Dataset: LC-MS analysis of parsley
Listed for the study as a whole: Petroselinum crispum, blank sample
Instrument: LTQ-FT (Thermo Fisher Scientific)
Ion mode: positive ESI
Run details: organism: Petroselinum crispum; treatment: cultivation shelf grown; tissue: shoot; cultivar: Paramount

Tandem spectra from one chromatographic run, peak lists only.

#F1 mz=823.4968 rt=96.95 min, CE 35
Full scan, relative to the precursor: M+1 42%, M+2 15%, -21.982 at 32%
335.2926:14 347.3195:11 391.2996:7 455.3091:57 511.3690:92 659.5580:100 804.7222:4 805.5781:5

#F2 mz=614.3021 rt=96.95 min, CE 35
379.2991:13 415.2197:17 553.4131:14 555.2831:13 567.4736:11 568.4153:35 577.4879:19 595.5053:100 596.5190:55 597.4354:23

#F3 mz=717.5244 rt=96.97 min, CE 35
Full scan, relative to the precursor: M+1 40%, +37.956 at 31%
407.3400:24 437.3666:57 438.4017:69 439.3333:69 519.4542:51 520.3628:100 521.5800:81 544.8190:20 555.5403:18 699.6133:96

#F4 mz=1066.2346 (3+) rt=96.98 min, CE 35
686.5270:73 717.5100:52 994.1548:100 1016.2562:56 1049.7185:75 1067.9734:86 1088.0784:54 1430.3593:67 1453.8950:57 1462.4521:59

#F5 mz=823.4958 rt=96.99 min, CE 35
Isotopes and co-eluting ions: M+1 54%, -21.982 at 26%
335.1926:14 347.3710:7 391.2497:10 455.4172:43 511.3855:78 659.5643:100 805.5891:5

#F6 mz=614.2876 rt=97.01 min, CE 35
307.2233:16 379.3524:21 415.3712:38 522.3732:14 567.5321:26 568.4516:38 570.7577:17 595.4652:100 596.4468:72 597.4027:45

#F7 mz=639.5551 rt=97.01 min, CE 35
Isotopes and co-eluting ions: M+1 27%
387.2729:10 389.3098:25 406.8210:25 579.3628:71 580.4449:16 607.4001:9 611.5135:18 621.4095:100 622.4688:17 624.3808:22

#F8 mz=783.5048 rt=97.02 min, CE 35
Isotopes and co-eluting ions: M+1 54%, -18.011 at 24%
617.4258:24 619.7267:33 651.3863:26 671.7946:33 681.7853:29 713.3028:23 723.4719:27 749.7105:48 764.5018:50 765.6415:100

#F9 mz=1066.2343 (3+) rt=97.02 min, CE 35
926.3842:34 1000.1826:100 1015.2345:33 1016.7642:38 1049.9938:71 1067.8074:32 1069.2268:43 1462.5306:55 1463.3956:41 1530.9188:43

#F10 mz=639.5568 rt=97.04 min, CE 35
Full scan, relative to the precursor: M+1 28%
387.2516:16 389.2880:29 406.9500:15 579.4042:63 580.3688:24 610.5153:11 611.4892:18 621.4075:100 622.4549:19 624.5079:19

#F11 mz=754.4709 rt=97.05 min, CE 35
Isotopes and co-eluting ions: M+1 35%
475.4880:17 537.2322:20 578.4617:14 582.5488:20 594.5645:30 649.2573:17 652.6207:17 717.3398:15 735.6773:38 736.6400:100

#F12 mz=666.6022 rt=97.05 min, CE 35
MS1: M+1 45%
355.2644:17 380.3001:22 492.1808:18 578.2923:18 607.2928:21 622.2407:17 630.7814:22 648.1789:100 648.8064:72 649.5579:26

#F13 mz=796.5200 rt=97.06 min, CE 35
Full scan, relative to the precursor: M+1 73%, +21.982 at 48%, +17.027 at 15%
329.7702:55 488.5588:24 495.5996:25 519.3663:30 525.3875:27 612.3391:34 695.5244:35 708.6989:32 767.1832:29 778.2835:100

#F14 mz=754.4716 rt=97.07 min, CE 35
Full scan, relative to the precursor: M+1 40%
365.7095:28 522.7120:49 556.8860:32 578.5004:43 607.7171:32 654.0980:21 669.4429:29 694.6428:32 735.7493:40 736.4427:100

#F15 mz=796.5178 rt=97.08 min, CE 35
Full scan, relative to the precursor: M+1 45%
449.2913:36 560.9992:35 613.6415:62 684.7654:30 708.6741:53 734.4171:48 735.6365:50 768.4557:100 777.6700:66 778.5695:55

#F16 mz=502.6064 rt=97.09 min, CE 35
392.4193:32 409.8605:21 410.4777:42 428.3586:14 466.4637:18 467.4025:10 471.2121:13 474.4988:17 484.4145:100 485.4352:29

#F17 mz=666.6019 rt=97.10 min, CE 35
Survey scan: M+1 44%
495.5618:32 565.4703:37 567.4075:31 583.6451:28 608.5510:36 620.6212:32 630.2678:39 638.6092:36 648.2462:100 648.9141:59

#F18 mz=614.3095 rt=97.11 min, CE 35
357.1520:12 379.3007:17 415.4152:22 429.2669:17 527.2958:18 568.3251:38 572.1562:15 595.4266:100 596.6050:52 597.4407:46

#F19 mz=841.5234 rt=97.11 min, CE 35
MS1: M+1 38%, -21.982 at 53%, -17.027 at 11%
528.4081:11 529.2287:8 531.3038:7 533.4246:36 549.4622:23 715.5541:8 729.5685:16 743.2746:12 822.9395:30 823.5789:100

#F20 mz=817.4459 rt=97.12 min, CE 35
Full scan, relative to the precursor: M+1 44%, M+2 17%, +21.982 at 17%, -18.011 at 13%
492.4132:40 493.2934:50 535.3287:26 564.8110:20 566.4185:22 719.6083:31 731.3924:100 759.4467:30 798.5856:38 799.6154:39

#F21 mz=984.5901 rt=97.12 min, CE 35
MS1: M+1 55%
496.4484:68 639.4952:45 659.5140:66 871.8300:65 900.7513:51 925.8770:44 940.2571:73 950.7495:52 965.5140:100 966.1890:51

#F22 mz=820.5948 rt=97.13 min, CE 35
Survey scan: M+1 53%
300.8553:7 397.0728:6 539.7133:6 635.4022:13 715.5318:5 721.4256:6 759.3249:6 760.5212:7 785.7153:8 803.4345:100

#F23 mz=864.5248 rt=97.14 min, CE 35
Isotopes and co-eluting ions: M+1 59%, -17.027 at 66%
441.3054:15 555.1072:12 583.5120:18 635.5433:14 679.5368:19 682.5242:15 729.4639:29 803.4750:17 845.9155:47 847.3397:100

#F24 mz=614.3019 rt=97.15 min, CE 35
379.2441:14 415.1898:20 429.2433:14 441.3693:16 567.4958:28 568.2915:61 577.3470:14 595.5040:100 596.3161:31 597.2897:61

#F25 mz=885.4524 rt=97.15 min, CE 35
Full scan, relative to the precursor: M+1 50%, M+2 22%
557.5980:9 721.6303:100 722.5772:6 750.3976:8 815.6148:8 825.5087:10 827.9042:9 838.8087:12 866.5724:33 867.6138:29

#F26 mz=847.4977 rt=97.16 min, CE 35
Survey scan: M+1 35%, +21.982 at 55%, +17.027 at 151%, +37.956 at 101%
535.2359:27 644.7884:27 761.5981:20 787.7916:36 800.4774:32 801.6115:33 802.4833:21 815.5234:28 828.6934:100 829.7420:63

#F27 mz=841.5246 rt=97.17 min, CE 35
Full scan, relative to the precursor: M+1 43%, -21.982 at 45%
331.3759:8 528.3589:8 531.4152:28 533.4606:48 549.3199:36 709.7507:8 715.5432:8 743.5098:14 822.9133:11 823.5830:100

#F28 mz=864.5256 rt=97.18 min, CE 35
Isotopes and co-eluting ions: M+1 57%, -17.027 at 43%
589.5213:20 647.4685:25 734.0748:20 789.6125:19 803.7187:30 827.3845:27 828.5079:19 845.6667:61 846.5349:80 847.3749:100

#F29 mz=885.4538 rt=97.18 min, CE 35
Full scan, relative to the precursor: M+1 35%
557.6215:8 573.4541:8 721.4654:100 751.4469:9 754.8035:7 785.5457:5 827.3836:6 849.0265:5 866.5773:17 867.6964:14

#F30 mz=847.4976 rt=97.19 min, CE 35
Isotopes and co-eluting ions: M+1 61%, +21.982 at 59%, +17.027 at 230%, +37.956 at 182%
339.2864:26 517.0793:30 521.2576:36 567.6094:24 675.7004:31 720.4969:26 732.4878:33 771.6934:25 828.6299:100 829.7503:44

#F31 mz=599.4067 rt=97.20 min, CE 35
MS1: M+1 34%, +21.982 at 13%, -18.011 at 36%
209.0207:8 221.1363:27 247.2056:9 391.1400:14 419.2370:7 507.4814:47 515.3932:17 563.2979:13 580.4363:7 581.5871:100

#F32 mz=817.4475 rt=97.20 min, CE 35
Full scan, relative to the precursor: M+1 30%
493.4266:43 507.3997:30 537.4611:23 538.3979:30 539.3876:64 565.3835:27 567.3528:39 730.3929:26 731.5477:100 798.5806:34

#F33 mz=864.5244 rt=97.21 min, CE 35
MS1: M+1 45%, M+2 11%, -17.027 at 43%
475.4283:12 679.6135:15 743.3887:22 763.6862:19 765.3922:14 822.5535:13 824.0834:21 847.0471:100 847.7059:85 848.6744:15

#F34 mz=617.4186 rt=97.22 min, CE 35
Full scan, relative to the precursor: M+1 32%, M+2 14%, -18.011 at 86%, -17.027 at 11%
221.1728:16 225.2376:10 273.2444:9 431.3919:21 559.5335:12 561.5893:87 581.5700:24 582.6663:10 599.5493:100 600.5038:33

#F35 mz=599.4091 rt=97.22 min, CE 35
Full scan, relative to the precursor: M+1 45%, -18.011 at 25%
221.1288:26 299.2718:8 419.4735:9 441.4224:8 507.4584:29 515.5350:28 525.4416:8 563.4246:18 580.6518:30 581.5022:100

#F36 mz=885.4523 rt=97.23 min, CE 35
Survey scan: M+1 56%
557.4716:7 558.5363:8 635.5598:5 701.0069:5 721.4435:100 722.5404:37 759.5200:5 773.1534:6 815.3470:4 867.5672:33

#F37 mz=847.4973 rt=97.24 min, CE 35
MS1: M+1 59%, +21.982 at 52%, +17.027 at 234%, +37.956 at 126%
264.8365:61 372.3820:43 569.6147:36 627.5280:39 683.2731:85 747.5273:36 761.6079:37 787.8919:76 829.5009:100 830.9254:97

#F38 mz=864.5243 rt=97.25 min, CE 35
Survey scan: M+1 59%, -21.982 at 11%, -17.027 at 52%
477.4807:6 665.2977:6 679.4389:10 683.2155:20 693.6353:6 743.2126:9 744.4170:7 846.6476:21 847.3014:100 848.4368:11

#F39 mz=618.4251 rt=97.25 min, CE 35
209.1811:9 221.1567:19 377.3616:10 431.3253:9 525.5464:11 561.4666:100 581.4387:16 582.5637:18 599.4679:90 600.4548:47

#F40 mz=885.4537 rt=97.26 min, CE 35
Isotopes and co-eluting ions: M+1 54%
557.4936:13 575.5248:6 591.4439:4 701.9318:6 721.4414:100 722.5108:33 839.5375:4 841.6618:5 867.5452:19 868.5911:6

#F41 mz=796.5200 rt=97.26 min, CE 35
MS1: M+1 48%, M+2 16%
425.4324:30 519.3890:59 623.4988:100 633.5214:34 735.6802:44 737.4843:36 753.6197:30 761.3647:34 778.9557:64 779.7640:75

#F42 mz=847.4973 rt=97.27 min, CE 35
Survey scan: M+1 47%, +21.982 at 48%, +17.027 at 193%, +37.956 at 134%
501.4623:26 519.4429:37 569.8889:31 635.2977:30 665.2510:24 683.4463:31 775.0266:32 790.8190:31 829.5945:100 830.7139:72

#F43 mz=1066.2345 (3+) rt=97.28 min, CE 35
417.5598:49 573.3207:69 755.7495:90 823.7249:58 874.9495:98 929.5433:84 975.9999:47 1009.1222:55 1047.8003:100 1068.2911:58

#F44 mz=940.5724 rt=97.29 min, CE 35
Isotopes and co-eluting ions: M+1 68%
527.5170:32 629.2960:41 699.7491:39 781.9874:31 852.8458:32 856.2180:31 893.8907:37 912.7949:34 922.0024:76 922.7909:100

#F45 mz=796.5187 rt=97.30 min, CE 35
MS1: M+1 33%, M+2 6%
519.3198:33 571.5314:18 623.4805:100 633.6548:19 667.5513:15 709.4465:25 735.4588:24 737.3073:23 753.6795:17 779.1287:19

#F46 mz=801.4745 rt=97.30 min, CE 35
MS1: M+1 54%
333.3238:8 491.3514:100 551.3470:32 636.7202:5 703.4736:8 783.4833:4

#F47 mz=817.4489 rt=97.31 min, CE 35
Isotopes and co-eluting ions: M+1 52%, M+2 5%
493.4298:60 507.2619:100 523.3208:35 539.4292:90 540.5156:37 567.3321:98 731.5238:48 759.6628:25 799.6690:68 800.6641:43

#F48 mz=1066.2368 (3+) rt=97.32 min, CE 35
361.0717:92 580.4141:91 591.6038:67 645.3817:93 667.4016:65 720.6466:76 788.1233:100 881.7648:95 1007.9855:86 1047.5029:72

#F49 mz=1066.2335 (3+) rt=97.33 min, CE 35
495.1430:72 606.6347:61 635.2598:58 916.5857:100 964.3363:50 981.4961:59 1008.5188:54 1030.0839:84 1048.6171:50 1067.8901:92

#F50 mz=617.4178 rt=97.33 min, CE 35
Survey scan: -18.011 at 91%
221.1589:10 286.3477:8 367.0521:9 431.2419:19 443.5004:9 525.4007:12 559.3508:19 581.4868:18 598.4694:53 599.4277:100

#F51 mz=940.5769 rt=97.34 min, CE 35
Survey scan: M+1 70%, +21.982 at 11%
523.2083:63 629.5734:81 661.4471:70 686.8696:55 776.5106:56 808.1751:64 894.1586:55 906.9755:84 921.6910:100 922.7327:80

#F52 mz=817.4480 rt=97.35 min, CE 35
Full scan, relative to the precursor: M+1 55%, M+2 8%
321.1702:18 493.4520:45 507.2335:100 539.3475:32 567.4470:65 568.5060:15 729.4432:16 731.2994:16 799.5688:60 800.6384:22

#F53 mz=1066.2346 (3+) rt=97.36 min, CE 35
771.7999:39 788.7136:42 833.9906:59 896.2827:50 900.5774:100 914.4082:47 967.7502:38 1048.2133:46 1048.9429:56 1050.1754:36

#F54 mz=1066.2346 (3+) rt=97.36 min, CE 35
545.4521:21 575.3844:15 723.3775:17 943.8105:17 1002.8907:21 1009.7551:22 1022.8022:19 1023.6636:19 1048.7542:100 1067.9928:17

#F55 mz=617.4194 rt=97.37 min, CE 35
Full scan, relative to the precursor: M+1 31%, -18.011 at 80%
299.3104:11 325.2703:9 391.2118:9 431.4552:13 524.3889:11 559.4780:20 581.6061:18 598.5788:66 599.4772:100 600.6242:9

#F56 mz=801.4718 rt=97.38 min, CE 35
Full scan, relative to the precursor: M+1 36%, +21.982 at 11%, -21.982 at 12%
333.3438:7 491.3815:100 551.3915:43 689.4837:4 703.5258:4

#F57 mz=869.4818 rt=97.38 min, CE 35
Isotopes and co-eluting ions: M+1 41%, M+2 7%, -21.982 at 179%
541.5242:19 705.5280:100

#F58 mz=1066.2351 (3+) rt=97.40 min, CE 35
526.8066:44 792.3900:66 898.4738:39 911.1322:42 934.6146:89 954.1294:37 1021.9006:100 1030.9666:51 1048.8334:73 1487.4672:52

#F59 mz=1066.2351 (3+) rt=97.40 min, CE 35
583.5203:28 744.8286:22 792.2097:27 875.1775:26 987.3280:28 989.8705:30 1005.7787:37 1029.6422:22 1047.7301:100 1049.5480:21

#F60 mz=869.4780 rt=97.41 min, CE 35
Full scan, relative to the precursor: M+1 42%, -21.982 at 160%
541.4482:12 705.5511:100
